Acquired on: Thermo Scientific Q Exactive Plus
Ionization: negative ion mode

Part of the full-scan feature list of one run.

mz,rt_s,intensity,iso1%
231.9318,870,7.0e5,-
327.1272,870,5.1e5,-
101.9338,870,4.0e5,-
99.9259,870,3.4e5,-
395.2205,870,2.5e5,23
270.9429,870,2.5e5,-
539.1352,870,2.3e5,41
583.5141,870,2.2e5,21
378.3015,870,2.1e5,-
196.0366,870,2.0e5,6
338.2703,870,2.0e5,23
346.1010,870,1.9e5,-
98.9392,870,1.5e5,-
187.9420,870,1.4e5,-
572.4816,870,1.3e5,42
114.9341,870,1.3e5,-
599.5009,870,1.2e5,41
473.3123,870,9.4e4,-
463.2079,870,8.4e4,-
118.9269,870,8.2e4,-
526.1246,871,1.2e5,-
327.2908,873,8.0e5,22
395.2782,873,7.4e4,-
740.4387,873,1.0e5,46
370.2966,873,7.7e4,-
655.4219,873,7.4e4,42
502.3178,875,3.6e5,34
485.2886,875,1.8e5,29
524.2997,875,1.3e5,35
353.2006,875,4.6e5,19
163.1128,875,2.2e5,11
297.2438,875,2.1e5,20
424.2496,875,1.3e5,31
134.8948,876,1.4e5,-
251.9483,876,1.4e5,-
497.2186,876,1.1e5,29
473.3129,877,9.8e4,31
202.9085,877,9.8e4,-
588.2981,877,2.6e5,-
395.2781,877,2.2e5,20
412.3071,877,8.8e4,-
373.2963,877,7.9e4,20
549.2873,878,2.7e5,32
363.2676,878,1.0e5,28
101.9338,878,2.5e5,-
426.3019,878,2.1e5,27
455.3535,878,1.8e5,31
354.3018,878,7.9e4,25
501.3588,878,7.4e4,36
377.1398,879,2.2e5,24
566.3161,879,1.9e5,39
589.3016,880,8.6e4,19
101.9809,880,2.4e5,-
303.2332,880,1.8e5,20
169.0256,882,4.5e5,-
415.3221,882,1.3e5,32
392.3174,882,2.3e5,25
124.0016,883,5.1e5,-
101.9809,883,2.6e5,-
106.0411,884,6.5e5,-
146.9660,884,8.5e4,-
329.2488,885,2.1e5,24
429.1739,885,9.3e4,37
169.0256,885,7.2e5,-
116.9210,886,4.8e5,-
341.1427,886,3.0e5,19
360.1168,886,1.2e5,-
477.3587,886,8.5e4,34
102.9320,887,1.2e5,-
134.8652,887,9.0e4,-
117.9287,888,2.6e5,8
98.9392,888,2.1e5,-
132.8679,888,1.6e5,-
398.1324,888,1.5e5,26
511.3066,888,7.7e4,-
231.9318,888,8.0e5,-
279.2331,888,6.0e5,18
101.9338,888,5.1e5,5
379.1585,888,4.9e5,27
99.9259,888,3.8e5,8
377.2731,888,3.0e5,21
311.1690,888,2.0e5,16
628.5524,888,1.7e5,41
187.9420,888,1.6e5,-
493.3363,888,1.5e5,34
475.3432,888,1.3e5,-
265.1482,888,1.2e5,15
523.3412,888,1.2e5,39
114.9341,888,1.1e5,-
642.3961,888,1.1e5,54
479.3595,888,1.0e5,-
507.3328,888,9.8e4,33
591.4636,888,9.7e4,38
455.3530,888,8.7e4,31
339.2001,888,8.0e4,25
325.2387,888,8.0e4,-
433.3454,888,7.6e4,28
393.1712,889,4.2e5,22
421.2269,889,2.8e5,20
134.8948,889,2.1e5,-
106.0411,889,1.2e5,-
183.9345,890,3.7e5,-
391.2622,890,7.9e4,21
431.3168,891,3.3e5,31
106.0411,892,7.2e5,-
365.2466,892,1.1e5,-
107.0363,892,7.4e4,-
116.9210,892,5.1e5,-
475.3432,892,4.7e5,34
362.2374,892,4.4e5,18
397.2267,892,3.3e5,19
341.1428,892,2.1e5,20
561.3645,892,1.9e5,32
541.3208,892,1.0e5,35
503.2146,893,2.5e5,32
584.2209,893,1.6e5,38
354.3016,893,8.1e4,-
557.2018,893,8.1e4,38
567.2307,893,7.4e4,40
606.2417,894,5.2e5,43
329.2490,894,1.0e5,23
299.2593,896,2.0e5,-
139.9447,896,9.1e4,-
375.1851,897,2.2e5,22
421.1907,897,9.2e4,-
313.2389,898,6.0e5,19
101.9338,898,2.0e5,-
146.9661,899,1.8e5,-
461.3641,899,1.7e5,32
405.1743,899,1.5e5,31
460.3108,899,1.5e5,22
341.3065,899,8.4e4,18
151.9966,901,1.5e5,-
402.3017,901,8.7e4,32
168.9869,902,1.4e5,-
441.2532,902,8.5e4,25
483.3154,903,6.6e5,30
549.3651,903,7.5e4,31
588.3760,903,7.5e4,33
124.0017,905,7.1e5,4
84.9908,905,5.3e5,-
101.9809,905,4.7e5,-
191.0077,905,3.8e5,7
298.0060,905,1.5e5,10
152.9783,905,1.2e5,-
173.9786,905,1.1e5,-
129.9759,905,9.1e4,-
219.9842,905,8.8e4,-
258.9951,905,7.3e4,-
84.9908,906,5.4e5,-
368.3173,906,1.3e5,25
84.9908,907,4.4e5,-
552.3369,908,8.5e4,33
428.3172,909,1.2e5,31
106.0411,909,4.9e5,-
445.3325,909,2.2e5,29
481.1575,911,1.6e5,35
384.2759,911,1.5e5,24
83.0252,913,7.4e4,-
116.9210,914,5.3e5,-
355.1586,914,4.1e5,-
355.3222,914,2.4e5,26
627.1976,914,9.8e4,38
453.3376,914,8.9e4,30
529.3057,914,8.6e4,34
146.9219,914,7.8e4,-
463.3433,914,8.2e5,32
417.3375,914,2.2e5,35
493.3362,914,1.6e5,31
485.3256,914,1.4e5,25
142.9291,914,1.3e5,-
187.9421,914,1.3e5,-
521.3284,914,7.3e4,38
231.9319,915,5.6e5,-
101.9338,915,4.4e5,5
145.9237,915,3.2e5,9
255.2332,915,2.4e5,17
98.9392,915,1.9e5,-
327.2907,915,1.6e5,22
117.9191,915,1.5e5,-
117.9287,915,1.1e5,7
99.9259,916,3.5e5,9
481.1574,916,2.9e5,31
339.2002,916,2.5e5,19
293.1796,916,2.3e5,13
265.1482,916,2.0e5,12
465.3047,916,1.5e5,31
594.3962,916,1.1e5,46
311.1690,916,1.1e5,17
356.1608,916,1.0e5,-
102.9320,916,9.9e4,-
128.0354,916,9.8e4,-
573.3318,916,8.1e4,30
616.5160,916,8.1e4,38
509.2889,916,7.6e4,31
377.2731,916,7.6e4,-
325.2750,916,1.7e5,20
116.9209,917,5.7e5,-
113.9263,917,2.4e5,-
327.2543,917,4.2e5,22
169.0256,918,5.5e5,-
101.9809,918,1.6e5,-
191.0076,918,1.1e5,-
84.9907,918,2.4e5,-
124.0016,918,2.3e5,-
146.9660,918,1.3e5,-
145.0517,919,8.2e4,-
107.0364,919,8.3e4,-
388.2530,920,1.3e5,21
293.1794,921,1.2e5,15
281.2488,922,3.6e5,21
381.1741,922,3.5e5,25
527.3357,922,1.4e5,35
475.3430,922,7.6e4,31
355.3220,922,3.5e5,21
385.2962,922,1.1e5,25
84.9907,923,1.4e5,-
106.0411,924,6.9e5,-
573.4527,925,3.6e5,44
653.3016,925,8.9e4,-
281.2488,925,2.4e5,19
465.3047,925,8.8e4,33
116.9285,926,5.4e5,-
116.9209,926,5.0e5,-
541.3208,926,3.1e5,33
483.3153,926,2.4e5,29
107.0363,926,1.9e5,-
265.1482,926,1.7e5,11
145.0521,926,1.6e5,-
131.0364,926,1.5e5,-
90.0098,926,1.1e5,-
571.4371,926,9.5e4,41
307.1951,926,8.9e4,14
337.2057,926,2.4e5,20
591.4634,926,9.2e4,40
169.0256,927,5.9e5,-
183.9345,927,4.5e5,3
196.0366,928,2.0e5,7
84.9908,928,1.5e5,-
101.9809,929,9.5e4,-
145.0521,929,1.2e5,8
131.0364,929,1.1e5,9
107.0364,929,9.5e4,-
90.0098,929,7.7e4,-
101.9809,931,8.7e4,-
116.9209,932,2.8e5,-
113.9263,933,1.2e5,-
497.2949,935,8.4e4,30
341.2701,935,5.4e5,21
101.9338,937,1.3e5,-
101.9338,938,1.6e5,-
457.2268,938,1.1e5,30
90.0098,940,2.1e5,-
196.0366,940,1.8e5,9
131.0362,940,1.5e5,-
145.0518,940,1.4e5,-
107.0364,940,1.1e5,-
116.0254,940,8.7e4,-
130.0411,940,8.0e4,-
473.2338,940,1.9e5,32
116.9209,942,1.6e5,-
144.9235,942,7.8e5,-
106.0411,943,6.8e5,-
101.9338,943,9.8e4,-
84.9908,944,1.2e5,-
169.0256,945,4.5e5,-
116.9209,945,1.6e5,-
101.9338,945,9.1e4,-
144.9236,946,7.3e5,-
372.2911,947,1.1e5,27
457.3076,947,8.4e4,29
131.0362,947,1.1e5,8
145.0517,947,9.2e4,6
473.2337,950,3.7e5,33
90.0098,951,1.2e5,-
131.0361,951,1.1e5,-
107.0445,951,7.4e4,-
183.9345,952,7.8e5,2
116.9209,952,3.8e5,8
116.9285,952,3.5e5,-
101.9338,952,2.4e5,5
113.9262,952,1.6e5,-
117.0193,952,1.2e5,-
231.9319,952,1.2e5,-
184.9346,952,8.2e4,14
270.9429,953,7.5e4,13
511.3102,953,3.3e5,32
196.0366,954,3.0e5,-
355.2857,954,8.4e4,27
371.3168,957,1.6e5,25
90.0097,957,1.1e5,-
251.9483,957,1.1e5,-
139.9446,957,1.1e5,-
83.0251,957,1.0e5,-
731.6312,957,8.8e4,55
680.2602,957,7.9e4,51
116.0254,957,7.8e4,-
124.0016,957,4.5e5,4
116.9209,957,3.0e5,-
191.0077,957,1.9e5,8
142.9677,957,1.2e5,4
117.0193,957,1.0e5,5
184.9345,957,9.5e4,12
412.3072,961,9.7e4,24
131.0364,962,1.2e5,6
145.0520,962,1.1e5,-
116.0254,962,8.2e4,-
183.9345,963,6.8e5,2
116.9285,963,3.4e5,-
525.3259,964,6.3e5,32
327.2907,964,5.6e5,22
573.4528,964,3.2e5,39
692.6202,964,2.2e5,46
353.3064,964,1.9e5,25
511.3103,964,1.1e5,31
371.3169,964,1.0e5,23
355.2857,965,1.6e5,20
90.0098,965,1.6e5,-
339.2002,965,1.6e5,21
265.1482,965,1.2e5,15
575.4692,965,1.1e5,40
321.2108,965,9.7e4,15
107.0364,965,7.3e4,-
465.3046,965,3.1e5,30
99.9259,965,2.9e5,7
145.9237,965,2.5e5,-
231.9319,965,2.1e5,-
117.9191,965,1.3e5,-
283.2645,965,1.2e5,22
666.6046,965,9.9e4,49
403.2856,965,7.9e4,33
102.9320,965,7.6e4,-
293.1786,965,7.4e4,18
383.1897,966,3.3e5,24
101.9338,966,3.1e5,5
113.9263,966,2.1e5,-
593.4792,966,1.7e5,42
142.9291,966,1.1e5,-
116.9209,966,5.0e5,6
98.9392,966,1.2e5,-
591.3906,966,8.8e4,44
105.9605,966,8.2e4,-
84.9908,968,1.2e5,-
98.9392,968,9.2e4,-
113.9263,969,1.2e5,-
84.9908,970,1.2e5,-
106.0411,971,4.5e5,-
413.3278,971,1.0e5,28
379.3222,971,9.2e4,28
731.6314,971,8.6e4,43
145.0522,971,1.4e5,9
131.0365,971,1.0e5,-
107.0445,971,1.0e5,-
107.0364,971,7.8e4,-
90.0098,971,7.7e4,-
169.0257,973,4.8e5,-
144.9236,974,8.2e5,-
116.9209,975,2.0e5,-
90.0098,975,7.9e4,-
169.0256,976,4.3e5,-
90.0098,978,2.8e5,-
131.0365,978,1.8e5,8
145.0522,978,1.8e5,6
83.0252,978,1.1e5,-
130.0412,978,9.6e4,8
107.0364,978,9.5e4,-
141.0209,978,8.6e4,-
89.0146,978,7.5e4,-
92.0255,978,7.5e4,-
169.0257,980,4.4e5,-
84.9908,980,1.1e5,-
413.3277,981,8.3e4,36
196.0366,983,2.0e5,8
485.2831,984,1.5e5,30
101.9338,984,1.2e5,-
145.0518,985,1.4e5,-
131.0361,985,1.0e5,-
90.0098,985,8.0e4,-
131.0364,986,1.4e5,-
145.0521,986,1.3e5,-
83.0252,986,1.2e5,4
90.0098,986,1.0e5,-
84.9908,987,1.5e5,-
116.9209,989,2.1e5,-
113.9263,991,8.6e4,-
90.0098,992,1.2e5,-
169.0256,995,4.5e5,-
90.0098,996,2.5e5,-
131.0363,996,2.4e5,5
145.0520,996,2.2e5,7
107.0364,996,1.4e5,-
130.0411,996,1.2e5,-
116.0254,996,1.2e5,-
157.0520,996,8.5e4,-
120.0568,996,7.8e4,-
118.0411,996,7.3e4,-
369.3014,996,2.3e5,24
443.2478,996,1.6e5,29
489.2534,996,1.0e5,34
528.2645,997,1.0e5,38
